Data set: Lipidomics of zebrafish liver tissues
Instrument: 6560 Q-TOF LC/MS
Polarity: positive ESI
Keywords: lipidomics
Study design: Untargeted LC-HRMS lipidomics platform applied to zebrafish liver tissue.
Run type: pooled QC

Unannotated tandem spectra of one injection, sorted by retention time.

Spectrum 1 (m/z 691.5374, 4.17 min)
mz = [104.106, 184.069, 185.079, 243.096, 321.237, 329.133, 427.225, 465.229, 577.519, 691.531];
rel_int = [1002, 637, 510, 1517, 804, 260, 183, 490, 680, 10000];

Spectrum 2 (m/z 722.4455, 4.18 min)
mz = [86.095, 373.211, 447.079, 663.359, 669.575];
rel_int = [2372, 10000, 760, 2415, 748];

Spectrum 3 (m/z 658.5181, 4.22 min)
mz = [84.051, 89.059, 133.086, 177.111, 262.179, 273.241, 298.352, 311.283, 369.228, 573.175, 573.369, 599.365, 630.317, 641.471];
rel_int = [2537, 10000, 6855, 4065, 2527, 1378, 1852, 2610, 1439, 2169, 1499, 3279, 2291, 1271];

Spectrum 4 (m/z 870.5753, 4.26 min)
mz = [184.074, 314.341, 526.282, 547.349, 852.538];
rel_int = [10000, 3570, 1622, 929, 2588];

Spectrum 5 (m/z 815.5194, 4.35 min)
mz = [220.124, 337.224, 513.270, 514.278, 535.306, 664.559, 681.588, 682.577, 710.560, 713.987, 717.552, 756.431, 815.509];
rel_int = [1207, 1782, 338, 228, 773, 1014, 452, 1027, 1277, 684, 961, 733, 10000];

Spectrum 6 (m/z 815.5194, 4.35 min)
mz = [139.074, 526.284, 628.301, 682.587, 700.619, 735.629];
rel_int = [4033, 10000, 4107, 9716, 682, 5202];

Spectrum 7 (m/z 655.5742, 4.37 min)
mz = [185.129, 299.194, 325.212, 326.215, 353.272, 519.494, 543.482, 637.558];
rel_int = [577, 1053, 10000, 1685, 776, 781, 623, 515];

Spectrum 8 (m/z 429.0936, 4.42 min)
mz = [135.118, 147.067, 165.090, 193.084, 341.017, 371.161];
rel_int = [657, 413, 10000, 1539, 1522, 2175];

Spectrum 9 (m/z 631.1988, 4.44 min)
mz = [223.062, 225.061, 267.998, 268.996, 281.050, 282.048, 284.046, 355.068, 356.071, 357.068, 358.067, 372.103, 373.102, 374.103];
rel_int = [6475, 5020, 1702, 1852, 1556, 2124, 1670, 2230, 4583, 7534, 10000, 2292, 3728, 1486];

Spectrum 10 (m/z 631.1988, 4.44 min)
mz = [223.061, 224.066, 298.079, 299.080, 356.070, 357.068, 358.067, 371.101, 372.101, 373.099, 374.100, 375.093, 432.087, 448.119];
rel_int = [1660, 1655, 1718, 2131, 3628, 4629, 5474, 3362, 7793, 10000, 7554, 1783, 1996, 4392];

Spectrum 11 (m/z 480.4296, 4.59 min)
mz = [60.066, 71.087, 133.088];
rel_int = [1910, 10000, 1866];

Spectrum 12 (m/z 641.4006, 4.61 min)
mz = [60.053, 143.069, 149.059, 161.098, 184.075, 208.135, 262.980, 337.165, 558.252, 641.394];
rel_int = [774, 859, 542, 1133, 669, 1140, 635, 918, 485, 10000];
